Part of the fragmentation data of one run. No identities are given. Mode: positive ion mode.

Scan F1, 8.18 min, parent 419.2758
[419.278,100.0]|[209.191,13.4]|[293.136,7.6]|[210.195,3.2]|[142.061,2.8]|[333.173,1.7]|[149.025,1.5]|[155.068,1.5]|[112.051,1.5]|[146.980,1.3]
[171.068,1.2]|[133.099,1.1]|[334.165,1.1]|[262.123,1.1]|[417.254,1.1]|[211.200,1.1]|[305.013,1.1]|[376.418,1.1]

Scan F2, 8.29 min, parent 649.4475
[649.448,100.0]|[337.106,35.5]|[184.076,35.3]|[333.166,21.9]|[338.110,17.5]|[376.259,12.0]|[324.254,9.3]|[343.232,9.3]|[472.126,9.3]|[406.230,8.7]
[321.244,8.5]|[285.002,8.1]|[301.144,7.0]|[369.219,6.8]|[646.479,6.8]|[426.209,6.4]|[255.134,6.3]|[309.270,6.3]

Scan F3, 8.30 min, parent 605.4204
[605.423,100.0]|[184.076,19.8]|[321.243,15.3]|[333.170,13.2]|[337.107,12.3]|[297.237,10.0]|[323.255,9.3]|[446.298,8.8]|[347.249,8.6]|[307.260,7.7]
[309.274,6.5]|[588.425,6.5]|[261.219,6.2]|[578.333,6.1]|[587.805,6.0]|[436.130,5.7]|[497.798,5.7]|[603.314,5.6]

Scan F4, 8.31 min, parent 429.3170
[429.318,100.0]|[223.206,39.5]|[209.190,13.9]|[224.209,13.8]|[427.274,12.6]|[382.339,9.5]|[381.332,8.9]|[137.129,7.1]|[363.315,7.1]|[299.182,6.7]
[213.133,6.1]|[171.103,6.0]|[359.123,6.0]|[392.295,5.7]|[413.295,5.6]|[410.302,5.3]|[427.306,5.3]|[365.300,5.2]

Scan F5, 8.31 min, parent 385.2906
[385.291,100.0]|[383.220,15.3]|[109.065,12.7]|[181.050,11.6]|[133.098,11.2]|[199.061,9.6]|[357.237,9.0]|[193.070,8.6]|[353.253,7.5]|[358.219,7.5]
[212.124,7.3]|[367.291,7.2]|[373.265,7.2]|[161.148,7.1]|[288.154,6.9]|[159.083,6.4]|[121.109,5.9]|[135.042,5.8]

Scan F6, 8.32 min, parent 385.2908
[385.292,100.0]|[181.051,11.4]|[383.222,9.7]|[153.054,8.2]|[313.167,6.6]|[255.125,6.0]|[105.070,5.7]|[382.380,5.6]|[184.075,5.4]|[325.183,4.8]
[139.075,4.6]|[371.250,4.6]|[383.149,4.6]|[170.036,4.4]|[171.116,4.3]|[290.068,4.3]|[301.216,4.0]|[188.105,3.9]

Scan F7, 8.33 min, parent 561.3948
[561.398,100.0]|[297.236,12.0]|[337.101,8.6]|[543.392,5.2]|[165.119,4.8]|[339.176,4.8]|[505.347,4.8]|[324.097,4.3]|[368.126,4.3]|[185.085,4.1]
[295.263,4.1]|[413.744,4.1]|[452.775,4.1]|[558.346,4.1]|[364.191,4.0]|[175.095,3.7]|[273.173,3.5]|[298.242,3.5]

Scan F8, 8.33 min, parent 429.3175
[429.317,100.0]|[223.205,38.1]|[209.196,15.3]|[224.207,11.8]|[184.070,8.8]|[381.337,8.7]|[210.193,8.4]|[297.241,7.9]|[380.209,7.8]|[427.281,7.3]
[221.199,7.0]|[427.314,7.0]|[349.227,6.5]|[174.098,6.4]|[187.112,6.4]|[193.017,6.3]|[209.155,6.2]|[155.012,5.4]

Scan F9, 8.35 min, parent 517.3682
[297.241,100.0]|[517.370,63.5]|[298.242,15.5]|[292.260,12.4]|[293.250,9.6]|[295.229,6.0]|[293.171,5.5]|[223.208,4.9]|[224.212,4.9]|[309.279,4.5]
[294.277,3.9]|[245.190,3.9]|[294.172,3.6]|[299.195,3.3]|[294.249,3.2]|[277.211,3.1]|[488.308,3.0]

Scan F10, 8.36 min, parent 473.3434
[473.345,100.0]|[245.188,15.8]|[249.184,9.2]|[224.209,6.8]|[223.205,6.3]|[183.132,5.2]|[225.076,4.6]|[246.185,4.6]|[251.201,4.3]|[250.212,4.0]
[251.166,3.8]|[179.072,3.7]|[260.195,3.4]|[239.203,3.3]|[470.339,3.2]|[242.177,3.1]|[267.191,3.1]|[471.357,2.9]

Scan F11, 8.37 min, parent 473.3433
[473.344,100.0]|[223.205,7.7]|[253.210,6.1]|[251.199,5.8]|[249.184,5.5]|[245.187,4.4]|[225.077,3.9]|[161.060,3.7]|[224.208,3.7]|[251.239,3.4]
[151.075,3.3]|[239.200,3.1]|[263.198,3.1]|[471.341,3.0]|[255.135,2.9]|[253.161,2.8]|[471.308,2.8]|[470.328,2.7]

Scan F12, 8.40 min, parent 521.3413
[297.239,100.0]|[521.344,89.5]|[298.242,31.3]|[223.203,24.6]|[518.370,20.4]|[301.143,18.3]|[184.072,15.7]|[104.106,14.7]|[299.168,14.3]|[237.104,12.7]
[519.325,12.6]|[311.253,11.5]|[335.181,11.3]|[215.143,11.2]|[381.186,11.0]|[301.215,10.8]|[194.999,10.6]|[299.249,10.6]

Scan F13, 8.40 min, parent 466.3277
[245.189,100.0]|[294.317,15.5]|[466.326,15.5]|[263.198,13.5]|[246.189,9.2]|[464.293,8.1]|[245.128,7.4]|[327.324,6.9]|[463.300,6.8]|[247.187,6.0]
[356.744,4.4]|[448.309,4.4]|[269.150,4.3]|[425.303,4.3]|[451.364,4.3]|[247.126,4.3]|[464.354,4.2]|[223.208,4.1]

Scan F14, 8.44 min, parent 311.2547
[311.257,100.0]|[237.114,31.9]|[209.117,22.2]|[255.124,19.0]|[309.273,12.7]|[309.239,10.8]|[153.055,8.2]|[291.235,7.4]|[309.201,7.4]|[291.268,7.2]
[277.291,7.0]|[179.082,6.5]|[290.732,6.4]|[289.155,6.3]|[153.163,6.1]|[287.260,5.9]|[238.109,5.8]|[299.151,5.7]

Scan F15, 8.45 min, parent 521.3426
[297.240,100.0]|[521.342,40.4]|[298.245,30.6]|[223.207,12.4]|[184.072,7.7]|[239.196,6.8]|[209.119,6.2]|[187.117,5.7]|[247.045,5.6]|[518.365,5.6]
[290.215,5.5]|[247.145,5.4]|[281.136,5.4]|[184.096,5.3]|[519.379,5.2]|[505.405,5.0]|[212.086,4.7]|[267.251,4.6]

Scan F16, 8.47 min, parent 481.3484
[449.323,100.0]|[481.352,80.8]|[261.184,63.5]|[245.188,59.5]|[240.205,43.3]|[450.324,33.0]|[478.320,21.0]|[479.328,18.9]|[417.298,15.8]|[239.202,13.1]
[451.335,13.0]|[253.215,12.6]|[263.192,12.2]|[479.251,10.3]|[263.100,9.6]|[257.182,9.5]|[262.185,9.5]|[209.190,9.4]

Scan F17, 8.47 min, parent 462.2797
[239.201,100.0]|[223.207,38.7]|[462.282,20.6]|[224.209,16.5]|[240.204,13.6]|[183.141,13.5]|[460.268,8.2]|[111.082,7.0]|[312.326,6.3]|[95.047,5.6]
[109.100,4.9]|[234.161,4.9]|[131.142,4.6]|[108.086,4.4]|[235.014,4.4]|[207.994,4.2]|[402.263,4.1]|[459.337,4.1]

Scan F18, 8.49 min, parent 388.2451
[388.247,100.0]|[149.023,12.4]|[295.157,5.5]|[310.239,4.7]|[298.673,4.5]|[263.710,4.3]|[361.812,4.3]|[149.050,3.9]|[177.124,3.7]|[199.098,3.4]
[277.154,3.2]|[345.204,3.2]|[173.095,3.0]|[194.125,3.0]|[184.078,2.9]|[386.291,2.9]|[385.292,2.7]

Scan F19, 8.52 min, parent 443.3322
[443.334,100.0]|[223.207,89.6]|[223.094,9.4]|[245.183,9.2]|[168.117,9.0]|[311.255,8.4]|[367.360,7.7]|[201.040,7.5]|[165.126,7.4]|[291.092,7.4]
[189.049,6.8]|[224.218,6.0]|[427.325,6.0]|[287.206,5.8]|[425.348,5.7]|[441.301,5.7]|[233.193,5.6]|[184.074,4.9]

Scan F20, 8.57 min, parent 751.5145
[751.513,100.0]|[184.074,35.3]|[462.281,34.6]|[749.609,28.0]|[388.247,23.7]|[168.080,19.7]|[463.276,16.0]|[389.245,13.3]|[337.105,12.2]|[350.159,9.6]
[522.747,8.7]|[747.562,8.6]|[311.257,8.4]|[226.136,8.3]|[265.126,8.0]|[312.255,7.1]|[185.076,6.6]|[211.099,6.6]

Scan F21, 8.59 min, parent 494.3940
[494.393,100.0]|[168.079,46.6]|[150.068,34.5]|[311.254,14.9]|[209.188,13.0]|[169.083,10.6]|[491.316,10.5]|[261.112,9.7]|[287.207,9.3]|[380.756,8.7]
[476.381,8.7]|[205.794,7.7]|[175.083,7.6]|[160.077,7.4]|[175.149,7.4]|[438.282,7.4]|[131.080,6.4]|[214.216,6.4]

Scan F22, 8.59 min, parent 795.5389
[795.544,100.0]|[184.073,48.4]|[356.281,12.3]|[355.284,11.3]|[273.093,10.6]|[793.640,9.8]|[469.306,9.7]|[507.286,8.6]|[441.196,7.9]|[792.600,7.9]
[386.189,7.5]|[264.149,6.4]|[629.449,6.4]|[628.611,6.3]|[667.864,6.2]|[425.287,5.9]|[447.303,5.8]|[486.275,5.4]

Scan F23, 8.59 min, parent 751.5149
[751.516,100.0]|[462.280,34.2]|[184.074,28.3]|[168.078,17.1]|[388.245,16.9]|[294.277,13.4]|[463.281,13.0]|[185.080,9.6]|[749.432,9.4]|[497.327,8.6]
[749.622,8.4]|[389.237,8.2]|[355.272,7.8]|[465.289,6.3]|[370.308,6.0]|[125.003,5.8]|[475.298,5.7]|[503.320,5.6]

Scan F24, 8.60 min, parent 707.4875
[707.493,100.0]|[184.074,23.5]|[337.109,17.5]|[397.317,12.1]|[331.301,12.0]|[311.257,11.3]|[421.258,10.8]|[465.289,9.8]|[100.099,8.9]|[367.322,8.7]
[388.255,8.4]|[300.115,8.1]|[444.267,8.1]|[401.227,7.8]|[679.594,7.8]|[329.215,7.7]|[355.229,7.6]|[503.365,7.3]

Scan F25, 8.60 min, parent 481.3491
[449.324,100.0]|[481.349,75.3]|[450.327,25.5]|[417.296,11.2]|[403.318,5.3]|[451.329,5.2]|[418.299,4.1]|[387.327,4.1]|[373.307,3.7]|[389.301,3.3]

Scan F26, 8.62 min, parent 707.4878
[707.489,100.0]|[184.074,26.4]|[367.322,12.3]|[414.795,8.7]|[311.258,7.8]|[341.261,7.4]|[368.325,7.0]|[396.314,7.0]|[388.251,6.2]|[337.109,6.1]
[433.256,5.9]|[703.512,5.9]|[704.445,5.8]|[451.268,5.7]|[395.316,5.6]|[352.229,5.4]|[686.507,5.4]|[524.244,5.3]

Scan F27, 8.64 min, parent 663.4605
[663.465,100.0]|[311.257,24.4]|[388.246,19.7]|[184.073,10.6]|[439.278,8.7]|[337.107,7.7]|[355.281,7.5]|[490.241,6.9]|[384.222,6.7]|[389.241,5.4]
[660.370,5.3]|[209.117,5.2]|[399.754,5.1]|[409.656,5.1]|[333.163,4.9]|[190.201,4.8]|[376.322,4.8]|[497.305,4.8]

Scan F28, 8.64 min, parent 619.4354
[619.440,100.0]|[311.254,43.2]|[184.074,13.2]|[333.166,11.7]|[460.310,8.6]|[223.208,8.2]|[331.272,8.1]|[337.103,7.8]|[311.181,7.4]|[334.168,7.3]
[279.164,7.1]|[616.490,7.0]|[288.174,6.9]|[335.196,6.8]|[348.206,6.8]|[356.103,6.4]|[379.263,6.2]|[412.340,5.8]

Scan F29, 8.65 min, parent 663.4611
[663.463,100.0]|[388.246,48.3]|[184.075,30.0]|[311.257,19.5]|[389.248,13.0]|[377.231,11.4]|[167.110,8.3]|[337.105,6.3]|[276.124,5.5]|[367.196,4.9]
[510.583,4.9]|[343.222,4.7]|[661.396,4.6]|[660.385,4.6]|[295.225,4.1]|[464.258,4.1]|[312.264,3.9]|[390.252,3.9]

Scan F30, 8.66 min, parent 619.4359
[619.438,100.0]|[311.255,20.7]|[337.100,15.3]|[184.072,11.1]|[592.340,9.8]|[253.218,8.0]|[388.248,7.4]|[338.111,7.0]|[371.262,7.0]|[333.164,6.9]
[148.062,6.6]|[312.261,6.2]|[115.075,6.1]|[315.233,6.1]|[441.271,5.8]|[389.240,5.7]|[119.006,5.3]|[208.930,5.1]

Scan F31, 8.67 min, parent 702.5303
[388.246,100.0]|[337.106,34.6]|[184.073,32.9]|[389.246,21.0]|[338.107,14.4]|[702.531,14.4]|[685.487,12.6]|[311.257,11.7]|[699.544,11.0]|[194.121,10.0]
[385.275,9.0]|[276.120,7.4]|[203.107,7.1]|[382.703,7.1]|[700.342,7.1]|[236.171,6.7]|[250.254,6.7]|[298.092,6.7]

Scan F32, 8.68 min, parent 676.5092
[388.246,100.0]|[389.249,28.8]|[311.257,20.0]|[194.118,7.4]|[390.247,6.1]|[184.080,5.9]|[276.123,5.5]|[328.229,4.3]|[176.110,3.2]

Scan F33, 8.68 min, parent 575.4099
[575.413,100.0]|[311.258,13.3]|[297.240,9.9]|[302.210,7.4]|[333.154,5.1]|[245.191,4.4]|[480.913,4.0]|[337.106,3.9]|[411.740,3.8]|[529.302,3.8]
[564.850,3.8]|[431.272,3.8]|[437.287,3.7]|[210.107,3.7]|[133.092,3.6]|[457.846,3.5]|[263.125,3.4]|[358.110,3.4]

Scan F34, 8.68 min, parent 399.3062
[399.309,100.0]|[397.234,17.6]|[211.202,8.4]|[185.082,8.0]|[179.183,7.8]|[341.172,7.8]|[110.110,7.7]|[388.314,7.4]|[391.267,7.4]|[311.287,6.9]
[184.074,6.0]|[215.153,6.0]|[163.150,5.6]|[352.356,5.6]|[302.210,5.1]

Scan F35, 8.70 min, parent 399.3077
[399.309,100.0]|[184.074,9.5]|[109.105,8.7]|[302.213,7.0]|[199.121,6.5]|[299.172,6.1]|[159.165,5.5]|[121.096,5.4]|[397.273,5.4]|[352.353,5.3]
[157.098,4.6]|[165.090,4.6]|[341.179,4.6]|[380.313,4.2]|[211.158,3.8]|[233.049,3.8]

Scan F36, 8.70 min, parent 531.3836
[531.386,100.0]|[311.254,16.1]|[324.258,5.5]|[173.077,5.1]|[517.826,4.9]|[406.803,4.6]|[125.007,4.5]|[176.999,4.0]|[156.134,3.9]|[183.204,3.9]
[205.097,3.5]|[305.245,3.5]|[278.213,3.3]|[303.260,3.3]|[223.208,3.1]|[243.213,3.1]|[312.258,3.1]|[529.286,3.0]

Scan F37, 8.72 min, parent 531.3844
[531.385,100.0]|[311.253,21.5]|[184.074,5.6]|[358.212,4.2]|[391.176,3.8]|[397.784,3.7]|[82.076,3.7]|[290.223,3.7]|[424.165,3.6]|[312.260,3.5]
[329.883,3.4]|[334.690,3.4]|[325.204,3.3]|[222.191,3.3]|[229.167,3.3]|[398.273,3.3]|[166.060,3.2]|[293.244,3.1]

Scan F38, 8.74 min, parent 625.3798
[337.105,100.0]|[184.075,69.5]|[311.255,55.4]|[211.055,31.7]|[592.350,26.9]|[333.172,24.4]|[460.312,24.0]|[625.386,23.0]|[185.076,21.0]|[338.107,20.0]
[312.258,17.3]|[593.355,13.7]|[162.080,13.0]|[341.177,13.0]|[369.342,12.3]|[337.157,11.7]|[622.419,11.7]|[343.094,10.0]

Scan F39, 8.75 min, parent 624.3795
[337.103,100.0]|[311.255,63.0]|[184.073,57.9]|[592.348,40.2]|[460.306,39.3]|[624.382,37.3]|[333.169,31.7]|[338.108,30.5]|[211.053,24.3]|[148.061,21.4]
[162.076,21.0]|[461.312,20.1]|[343.094,19.2]|[212.056,18.4]|[593.358,16.5]|[312.257,14.5]|[281.280,13.9]|[149.068,13.3]

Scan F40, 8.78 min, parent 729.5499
[184.073,100.0]|[729.552,55.5]|[337.106,16.3]|[311.260,14.5]|[185.082,14.2]|[727.350,10.0]|[276.221,8.0]|[320.142,7.8]|[355.283,7.5]|[432.220,6.8]
[547.392,6.2]|[311.208,5.8]|[356.292,5.7]|[287.162,5.5]|[451.239,5.5]

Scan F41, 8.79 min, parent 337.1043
[337.105,100.0]|[335.175,12.2]|[293.176,8.9]|[335.253,6.4]|[320.302,6.3]|[141.050,6.1]|[281.217,6.0]|[319.289,5.8]|[111.079,5.4]|[173.093,5.4]
[141.113,4.8]|[261.260,4.8]|[203.105,4.5]|[321.281,4.5]|[318.313,4.1]|[334.281,4.1]|[275.248,3.9]|[222.113,3.8]

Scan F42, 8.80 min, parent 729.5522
[184.074,100.0]|[729.552,45.4]|[185.078,15.8]|[337.102,13.1]|[155.092,8.0]|[271.177,8.0]|[233.124,7.6]|[467.286,7.6]|[534.048,7.6]|[474.327,7.0]
[124.999,6.7]|[319.149,5.8]|[474.280,5.8]

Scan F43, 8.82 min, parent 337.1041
[337.105,100.0]|[334.287,8.6]|[293.174,7.6]|[335.275,6.4]|[277.289,5.8]|[195.151,4.9]|[279.081,4.8]|[131.049,4.7]|[276.267,4.6]|[321.283,4.6]
[335.097,4.6]|[239.080,4.4]|[301.299,4.4]|[280.268,3.6]|[335.250,3.5]|[109.103,3.4]|[335.139,3.4]|[167.106,3.1]

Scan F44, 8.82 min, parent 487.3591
[487.360,100.0]|[485.110,24.7]|[426.318,6.4]|[485.272,5.2]|[249.216,4.9]|[267.231,4.9]|[277.154,4.7]|[237.221,4.7]|[378.315,4.3]|[345.273,4.1]
[253.222,4.0]|[137.135,3.8]|[345.062,3.7]|[92.077,3.6]|[434.305,3.6]|[199.135,3.5]|[260.140,3.5]|[281.291,3.5]

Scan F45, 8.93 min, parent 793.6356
[184.073,100.0]|[793.643,25.0]|[186.077,9.8]|[168.077,8.5]|[495.294,6.7]|[773.566,6.7]|[790.570,6.3]|[481.291,6.1]|[791.590,6.1]|[790.493,6.0]
[508.322,5.6]|[790.661,5.6]|[169.171,5.1]|[683.653,5.0]|[185.077,4.4]|[333.167,4.2]|[437.304,4.2]|[509.323,3.8]

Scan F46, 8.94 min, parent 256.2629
[256.264,100.0]|[145.102,11.2]|[155.092,10.9]|[199.209,7.5]|[237.223,6.3]|[154.083,5.3]|[210.139,4.8]|[211.155,4.8]|[131.085,4.6]|[219.213,4.5]
[199.110,4.3]|[254.221,3.8]|[173.098,3.7]|[254.165,3.4]|[201.169,3.2]

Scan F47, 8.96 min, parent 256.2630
[256.263,100.0]|[237.228,4.8]|[153.128,4.2]|[243.209,3.8]|[180.044,3.6]|[197.232,3.6]|[125.138,3.5]|[124.119,3.4]|[140.121,3.4]|[219.212,3.4]
[173.959,3.3]|[220.223,3.0]|[253.225,3.0]|[227.128,2.9]|[254.217,2.9]|[107.079,2.8]|[133.095,2.8]|[163.148,2.7]

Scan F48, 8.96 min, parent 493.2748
[259.204,100.0]|[493.276,20.0]|[260.206,16.8]|[463.339,14.8]|[237.222,11.6]|[277.211,7.0]|[431.309,4.6]|[238.223,4.5]|[133.068,3.7]|[184.074,3.6]
[464.345,3.4]|[161.061,3.2]|[167.070,3.2]|[207.068,3.2]|[300.228,3.2]|[403.309,3.1]|[433.274,3.1]|[189.052,3.0]

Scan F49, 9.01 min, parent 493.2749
[259.203,100.0]|[237.220,42.5]|[493.277,26.7]|[260.211,19.6]|[277.215,14.6]|[238.224,10.7]|[491.768,3.6]|[257.268,3.4]|[261.212,3.4]|[184.069,3.2]

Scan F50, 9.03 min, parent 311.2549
[311.254,100.0]|[209.116,28.0]|[273.217,22.5]|[237.116,21.6]|[255.126,21.2]|[238.114,20.6]|[309.272,20.2]|[251.235,18.7]|[293.280,17.0]|[271.201,15.1]
[161.093,14.1]|[111.043,13.8]|[252.236,13.5]|[293.178,12.2]|[191.105,11.3]|[174.103,11.2]|[291.270,11.2]|[309.201,10.6]

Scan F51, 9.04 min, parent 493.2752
[259.204,100.0]|[237.221,29.9]|[260.207,15.3]|[256.262,15.0]|[493.274,9.4]|[277.214,8.1]|[238.223,4.6]|[278.216,3.3]

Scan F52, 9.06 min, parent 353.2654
[338.342,100.0]|[331.305,43.5]|[353.268,36.8]|[351.229,19.7]|[321.312,19.1]|[313.298,11.8]|[303.307,10.4]|[251.241,9.2]|[296.292,8.3]|[333.278,6.6]
[95.043,6.5]|[114.096,6.2]|[127.092,6.2]|[295.278,6.2]|[226.216,5.3]|[163.152,5.0]|[332.300,4.9]|[315.238,4.7]

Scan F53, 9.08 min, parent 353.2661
[338.342,100.0]|[353.264,60.8]|[321.318,28.1]|[331.305,24.0]|[313.292,17.7]|[303.309,12.1]|[332.306,12.0]|[313.168,11.2]|[349.310,9.9]|[123.116,9.6]
[296.281,9.3]|[190.100,8.1]|[179.074,7.7]|[351.286,7.7]|[99.062,7.1]|[198.179,7.1]|[295.282,6.8]|[351.254,6.6]

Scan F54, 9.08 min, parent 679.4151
[679.421,100.0]|[184.074,28.3]|[677.477,27.4]|[353.266,14.2]|[333.168,14.1]|[251.236,11.4]|[676.464,10.4]|[338.099,8.7]|[354.268,8.7]|[481.280,8.1]
[378.333,7.3]|[149.139,7.0]|[335.136,6.9]|[413.256,6.7]|[658.487,6.7]|[398.801,6.6]|[218.148,6.4]|[332.333,6.4]

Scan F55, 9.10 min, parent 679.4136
[679.417,100.0]|[677.477,17.1]|[353.266,13.8]|[184.076,9.1]|[349.269,5.1]|[369.279,4.3]|[347.235,4.0]|[211.172,4.0]|[401.231,4.0]|[280.801,3.9]
[457.085,3.8]|[323.179,3.7]|[303.151,3.5]|[337.105,3.5]|[354.263,3.5]|[427.255,3.5]|[315.242,3.2]|[310.183,3.1]

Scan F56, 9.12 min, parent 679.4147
[679.415,100.0]|[353.266,6.2]|[184.073,5.1]|[401.226,5.1]|[677.472,3.8]|[507.299,3.0]|[128.067,2.8]|[485.736,2.5]|[311.257,2.4]|[216.067,2.4]
[337.102,2.4]|[411.324,2.3]|[351.207,2.3]|[153.054,1.9]|[529.309,1.7]|[354.261,1.6]|[219.177,1.6]|[333.154,1.6]

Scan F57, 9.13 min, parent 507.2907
[507.293,100.0]|[151.076,24.3]|[179.069,23.5]|[335.265,14.6]|[505.316,11.6]|[197.078,11.5]|[184.071,10.9]|[273.221,10.8]|[461.731,10.0]|[259.207,9.3]
[195.105,9.2]|[350.265,8.6]|[394.807,8.6]|[167.069,8.5]|[289.223,8.2]|[267.199,7.8]|[275.177,7.8]|[407.249,7.8]

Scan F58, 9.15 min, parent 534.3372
[534.340,100.0]|[251.235,26.4]|[273.224,15.8]|[285.220,13.8]|[422.222,13.6]|[337.098,11.1]|[301.141,10.6]|[532.334,10.6]|[296.200,9.4]|[423.228,9.3]
[313.272,9.0]|[511.990,8.3]|[323.167,7.9]|[283.212,7.8]|[390.288,7.7]|[531.450,7.7]|[135.079,7.4]|[273.718,6.8]

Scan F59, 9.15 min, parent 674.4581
[545.313,100.0]|[323.183,95.6]|[267.124,88.7]|[184.076,74.7]|[546.311,55.9]|[601.374,49.6]|[489.251,49.0]|[602.374,34.2]|[674.456,30.3]|[471.245,30.0]
[219.178,28.9]|[365.194,28.9]|[324.189,27.8]|[415.173,22.9]|[433.189,22.6]|[173.094,21.8]|[434.201,21.5]|[658.429,20.9]

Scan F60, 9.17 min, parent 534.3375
[534.340,100.0]|[251.237,94.7]|[422.219,14.2]|[273.219,14.1]|[252.240,11.8]|[285.217,10.8]|[283.197,9.7]|[168.076,7.9]|[333.208,7.9]|[479.275,7.7]
[150.065,7.6]|[289.213,7.6]|[271.212,7.4]|[279.111,7.2]|[259.203,7.0]|[297.235,7.0]|[299.213,6.9]|[405.769,6.9]

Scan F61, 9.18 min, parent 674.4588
[267.122,100.0]|[545.314,51.1]|[323.185,46.1]|[527.303,41.0]|[184.074,36.6]|[421.256,35.4]|[489.249,26.6]|[601.370,25.3]|[674.463,25.1]|[546.317,24.3]
[422.251,23.9]|[163.115,18.5]|[547.338,18.3]|[219.176,17.9]|[365.128,16.7]|[427.240,16.7]|[471.237,15.7]|[490.260,15.7]

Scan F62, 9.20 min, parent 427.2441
[425.287,100.0]|[427.245,50.6]|[197.225,19.8]|[301.141,7.0]|[113.132,7.0]|[424.276,6.7]|[388.294,6.2]|[184.075,5.5]|[141.159,5.4]|[147.123,4.7]
[217.200,4.5]|[395.772,4.2]|[239.095,4.1]|[49.068,3.9]|[209.151,3.9]|[213.221,3.8]|[425.219,3.7]|[151.075,3.5]

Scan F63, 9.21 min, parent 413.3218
[413.324,100.0]|[153.054,73.5]|[227.129,49.4]|[283.188,22.3]|[171.065,19.7]|[339.254,18.8]|[284.187,15.8]|[125.060,12.3]|[184.072,11.9]|[411.326,11.2]
[172.061,9.6]|[375.317,8.9]|[249.165,8.6]|[371.252,8.6]|[187.174,8.3]|[411.244,8.0]|[139.108,7.6]|[361.290,7.4]

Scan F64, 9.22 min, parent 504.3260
[251.238,100.0]|[504.329,66.9]|[252.240,41.2]|[502.372,33.9]|[501.375,31.3]|[151.076,17.3]|[502.316,14.4]|[267.232,13.9]|[179.069,13.2]|[133.067,11.9]
[197.080,11.8]|[111.081,11.5]|[211.094,10.6]|[335.150,10.1]|[199.093,9.0]|[223.206,8.7]|[253.240,8.3]|[476.844,8.2]

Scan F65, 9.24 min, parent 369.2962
[369.298,100.0]|[184.073,17.4]|[367.141,11.5]|[266.992,7.7]|[119.099,7.3]|[166.086,7.0]|[335.258,6.5]|[367.220,6.5]|[264.266,6.4]|[125.006,6.3]
[173.097,6.3]|[321.310,5.9]|[360.281,5.9]|[353.293,4.9]|[367.172,4.9]|[351.308,4.4]

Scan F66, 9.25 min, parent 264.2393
[127.076,100.0]|[264.241,79.6]|[165.128,59.8]|[245.226,31.6]|[111.080,28.1]|[224.247,27.9]|[155.107,27.0]|[161.132,25.3]|[262.232,25.0]|[205.161,23.8]
[107.084,22.1]|[183.141,21.5]|[207.171,20.4]|[179.141,19.8]|[151.112,19.5]|[260.169,19.0]|[123.079,17.8]|[121.102,16.4]

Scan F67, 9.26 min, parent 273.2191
[273.222,100.0]|[271.188,11.1]|[257.247,7.2]|[271.280,6.0]|[252.881,5.3]|[145.102,5.2]|[168.933,5.1]|[109.100,4.8]|[189.094,4.3]|[189.124,3.6]

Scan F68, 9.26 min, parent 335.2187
[335.220,100.0]|[333.169,7.9]|[223.094,4.9]|[224.127,4.5]|[333.281,4.0]|[168.030,3.3]|[273.227,3.2]|[319.301,3.2]|[77.888,3.1]|[266.138,2.7]
[298.233,2.7]|[110.103,2.5]|[224.098,2.5]|[318.318,2.4]|[138.064,2.3]|[293.178,2.2]|[252.232,2.1]|[333.252,2.1]

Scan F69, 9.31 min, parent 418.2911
[418.295,100.0]|[153.054,32.2]|[171.067,18.0]|[209.115,14.2]|[309.133,14.2]|[416.333,13.9]|[227.130,13.2]|[327.220,12.7]|[145.100,11.8]|[399.320,11.6]
[143.074,10.6]|[169.083,10.6]|[199.102,10.3]|[129.069,10.1]|[147.120,9.9]|[171.140,9.9]|[382.323,9.8]|[135.052,9.1]

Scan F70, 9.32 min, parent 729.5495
[184.074,100.0]|[729.549,36.7]|[421.258,27.0]|[337.106,23.9]|[418.294,22.3]|[185.078,10.3]|[335.212,9.3]|[419.297,9.0]|[422.262,7.3]|[125.001,6.6]
[423.274,5.4]|[251.239,4.9]|[726.358,4.8]|[125.103,4.7]|[416.366,4.7]|[333.165,4.7]|[394.199,4.7]|[153.057,4.6]

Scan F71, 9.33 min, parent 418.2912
[418.292,100.0]|[184.074,16.9]|[416.275,10.5]|[153.056,10.3]|[335.220,8.1]|[399.327,7.9]|[210.113,6.9]|[251.132,6.9]|[228.133,6.6]|[301.146,6.5]
[128.990,6.4]|[304.154,6.2]|[205.192,5.9]|[309.131,5.6]|[135.043,5.4]|[227.137,5.1]|[171.064,4.9]|[147.106,4.8]

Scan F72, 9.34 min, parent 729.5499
[184.073,100.0]|[418.294,45.4]|[729.553,33.1]|[421.258,14.6]|[337.104,14.3]|[419.298,10.9]|[185.074,8.0]|[416.271,6.5]|[125.002,6.3]|[333.168,6.0]
[305.166,4.9]|[335.222,4.4]|[339.108,4.3]|[413.260,4.1]|[573.891,4.0]|[322.174,3.9]|[168.125,3.9]|[569.473,3.8]

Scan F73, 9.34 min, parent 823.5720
[184.073,100.0]|[823.576,60.9]|[821.668,16.7]|[505.333,12.4]|[504.334,10.7]|[185.077,10.6]|[821.579,8.7]|[465.337,8.6]|[429.242,8.2]|[568.235,8.2]
[742.521,8.1]|[507.293,7.6]|[639.534,7.6]|[819.600,5.8]|[509.308,5.7]|[788.483,5.7]|[820.585,5.5]|[186.079,5.3]

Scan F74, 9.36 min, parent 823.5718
[184.075,100.0]|[823.573,75.6]|[821.676,26.5]|[185.078,16.0]|[125.003,13.2]|[335.212,12.4]|[821.587,12.2]|[168.081,11.8]|[504.323,9.4]|[366.141,8.8]
[426.659,7.1]|[254.145,6.9]|[301.139,6.8]|[820.567,6.8]|[180.180,6.6]|[379.143,6.2]|[418.294,5.8]|[177.117,5.6]

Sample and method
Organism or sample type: Tunicata
Mass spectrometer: Bruker Maxis qTOF
Preparation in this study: Tunicate extracts analysed on a Bruker Maxis qTOF mass spectrometer.
Material: tunicate extract
Setting: South Africa marine collection
Method: Bruker Maxis qTOF
Project: South African Tunicate Collection
